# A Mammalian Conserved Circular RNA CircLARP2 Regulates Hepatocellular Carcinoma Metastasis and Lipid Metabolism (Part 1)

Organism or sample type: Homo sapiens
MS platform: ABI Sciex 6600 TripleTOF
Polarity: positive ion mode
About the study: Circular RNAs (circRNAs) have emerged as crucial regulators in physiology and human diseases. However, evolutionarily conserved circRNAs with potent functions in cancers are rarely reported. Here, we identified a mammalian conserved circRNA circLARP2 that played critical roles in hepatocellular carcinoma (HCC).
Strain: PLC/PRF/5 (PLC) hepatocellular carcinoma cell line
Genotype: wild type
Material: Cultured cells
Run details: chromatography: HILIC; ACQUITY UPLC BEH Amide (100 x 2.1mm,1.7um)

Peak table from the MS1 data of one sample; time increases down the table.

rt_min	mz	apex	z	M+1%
2.11	111.091	2.6e3	-	-
2.11	194.066	2.5e3	-	-
2.12	309.324	5.5e3	-	-
2.12	244.261	5.5e3	1	18
2.13	387.265	6.2e3	1	30
2.13	720.551	4.3e3	-	-
2.15	704.572	8.7e3	-	-
2.15	705.523	4.6e3	-	-
2.15	144.174	4.5e3	-	-
2.15	770.504	3.8e3	1	48
2.15	577.515	2.8e3	-	-
2.15	702.555	2.2e3	-	-
2.16	281.293	1.2e4	-	-
2.16	246.151	5.6e3	1	18
2.16	214.251	2.8e3	-	-
2.17	706.534	2.0e4	1	44
2.17	608.383	8.8e3	1	31
2.17	256.297	7.7e3	1	21
2.17	728.515	3.1e3	1	35
2.17	398.322	2.3e3	-	-
2.17	362.325	2.3e3	-	-
2.18	314.341	1.5e4	1	23
2.19	312.323	7.8e3	1	24
2.19	678.502	5.1e3	1	41
2.19	675.538	3.4e3	1	46
2.19	236.077	3.3e3	1	16
2.21	228.267	1.2e4	1	19
2.22	798.536	5.6e3	-	-
2.22	725.551	4.2e3	1	55
2.22	205.085	3.3e3	-	-
2.23	160.042	9.0e3	1	9
2.23	335.104	7.8e3	1	21
2.23	389.112	4.1e3	1	22
2.23	173.070	3.7e3	-	-
2.23	357.086	3.7e3	1	25
2.23	701.552	3.4e3	1	57
2.23	162.148	3.0e3	-	-
2.23	705.577	3.0e3	-	-
2.24	176.070	5.1e3	1	15
2.24	211.120	2.7e3	-	-
2.25	270.316	1.0e4	1	21
2.25	272.293	4.7e3	1	21
2.27	200.236	1.7e4	1	16
2.27	270.313	1.0e4	1	20
2.27	652.407	5.2e3	1	37
2.28	334.292	9.6e3	1	21
2.29	372.309	4.0e3	1	30
2.29	840.591	2.5e3	-	-
2.29	838.565	2.4e3	1	55
2.30	242.283	1.4e4	1	22
2.30	860.608	4.5e3	1	52
2.30	840.581	2.6e3	-	-
2.30	854.557	2.4e3	1	59
2.31	820.614	1.7e4	1	47
2.31	244.262	5.3e3	-	-
2.31	235.118	3.6e3	1	18
2.31	85.909	2.3e3	-	-
2.32	764.552	6.7e3	1	46
2.32	776.553	6.0e3	-	-
2.32	830.559	4.7e3	1	50
2.32	860.614	4.2e3	1	57
2.32	862.624	3.4e3	1	47
2.34	796.612	1.4e4	1	39
2.34	836.607	1.1e4	1	49
2.34	774.542	7.6e3	1	51
2.34	828.542	3.7e3	1	53
2.35	750.536	1.0e4	1	44
2.35	385.272	7.4e3	1	34
2.35	804.549	6.0e3	1	51
2.35	390.273	2.4e3	1	40
2.36	742.571	1.6e4	1	50
2.36	364.257	5.8e3	1	27
2.36	607.503	5.7e3	1	32
2.36	361.270	3.7e3	-	-
2.36	214.253	3.5e3	-	-
2.36	696.431	3.2e3	1	34
2.36	508.279	2.9e3	1	34
2.36	799.598	2.8e3	-	-
2.36	609.516	2.4e3	1	50
2.37	800.612	1.4e4	1	53
2.37	824.551	5.0e3	1	46
2.37	752.551	3.7e3	1	55
2.37	583.501	2.3e3	1	38
2.38	780.547	1.8e4	1	45
2.38	724.522	9.7e3	1	52
2.38	649.514	3.2e3	1	30
2.39	303.172	5.0e3	-	-
2.39	722.509	4.4e3	-	-
2.39	347.160	3.0e3	-	-
2.39	784.139	2.9e3	1	78
2.40	758.211	4.8e3	1	44
2.40	282.190	4.6e3	1	19
2.40	796.519	2.7e3	1	72
2.42	756.546	1.7e4	1	48
2.42	186.221	1.1e4	1	16
2.42	798.536	7.6e3	1	52
2.42	627.528	6.7e3	-	-
2.42	625.515	5.4e3	1	43
2.42	651.529	3.2e3	1	53
2.42	623.497	2.8e3	-	-
2.43	690.537	1.6e4	1	36
2.43	764.521	4.0e3	1	55
2.43	626.515	2.7e3	-	-
2.43	730.265	2.5e3	-	-
2.43	629.541	2.4e3	1	33
2.43	74.096	2.2e3	-	-
2.44	768.549	9.5e3	1	57
2.44	766.534	7.3e3	-	-
2.44	770.505	5.7e3	1	72
2.44	730.273	4.2e3	1	47
2.44	700.519	3.0e3	-	-
2.44	752.516	2.6e3	1	56
2.45	740.514	6.0e3	-	-
2.45	599.500	5.2e3	1	42
2.45	316.311	4.4e3	2	38
2.45	628.534	3.4e3	-	-
2.45	700.532	2.7e3	-	-
2.46	720.553	1.9e4	1	42
2.46	702.540	4.9e3	-	-
2.47	692.550	1.5e4	1	45
2.47	742.533	5.5e3	-	-
2.47	726.505	3.0e3	1	50
2.47	674.506	2.6e3	-	-
2.48	603.532	2.0e4	1	41
2.48	575.496	1.2e4	1	40
2.48	728.517	8.6e3	1	46
2.48	601.514	4.3e3	-	-
2.49	716.519	8.4e3	1	49
2.49	792.569	5.1e3	1	52
2.49	124.088	3.7e3	-	-
2.49	317.313	3.3e3	-	-
2.49	290.141	2.6e3	-	-
2.49	790.550	2.5e3	1	43
2.50	577.514	1.2e4	1	39
2.50	549.484	7.0e3	1	33
2.50	700.484	3.1e3	1	58
2.51	691.503	2.9e3	-	-
2.53	170.080	7.7e3	-	-
2.53	155.154	4.3e3	-	-
2.54	367.130	1.3e4	1	20
2.55	705.486	2.5e3	-	-
2.56	160.042	9.0e3	1	10
2.56	335.104	8.4e3	1	19
2.56	529.352	6.1e3	1	39
2.56	346.329	3.1e3	-	-
2.56	389.111	2.2e3	1	21
2.57	357.085	8.3e3	1	20
2.57	776.573	3.3e3	1	53
2.57	373.060	2.7e3	1	26
2.59	174.184	1.2e4	-	-
2.59	678.465	8.0e3	1	42
2.59	176.070	7.9e3	1	12
2.59	332.312	2.3e3	-	-
2.60	676.451	1.7e4	1	36
2.60	274.138	2.8e3	-	-
2.61	119.034	5.5e3	-	-
2.61	698.432	3.5e3	1	48
2.62	362.325	4.3e3	-	-
2.62	636.452	3.6e3	1	36
2.64	672.417	8.5e3	1	32
2.64	304.284	4.3e3	-	-
2.64	688.389	2.8e3	1	38
2.65	113.034	4.7e3	-	-
2.65	648.418	2.8e3	1	43
2.65	445.285	2.4e3	2	51
2.67	725.553	1.3e4	1	43
2.67	189.073	7.4e3	-	-
2.67	741.523	4.1e3	-	-
2.69	344.140	1.7e4	1	25
2.69	110.070	9.1e3	-	-
2.69	258.094	9.0e3	1	13
2.69	290.268	4.6e3	-	-
2.70	596.332	7.6e3	1	36
2.70	205.086	2.8e3	-	-
2.70	574.345	2.7e3	1	38
2.71	572.330	9.0e3	1	33
2.71	371.322	2.6e3	-	-
2.71	598.340	2.4e3	1	35
2.73	454.388	3.5e3	1	41
2.75	102.127	7.7e3	-	-
2.75	548.332	4.2e3	1	35
2.76	524.332	1.7e4	1	40
2.76	204.086	9.3e3	-	-
2.76	598.329	5.4e3	1	36
2.76	168.065	3.1e3	-	-
2.76	536.327	2.6e3	1	34
2.77	522.317	1.5e4	1	32
2.77	138.054	4.3e3	-	-
2.77	186.075	4.3e3	-	-
2.77	236.113	3.2e3	-	-
2.78	554.283	8.1e3	1	35
2.78	262.241	5.0e3	-	-
2.78	510.317	2.9e3	-	-
2.78	413.267	2.9e3	1	29
2.78	556.303	2.5e3	-	-
2.79	414.355	8.8e3	1	22
2.79	343.291	7.4e3	-	-
2.79	530.284	6.9e3	1	32
2.79	240.230	5.0e3	-	-
2.79	552.263	3.0e3	-	-
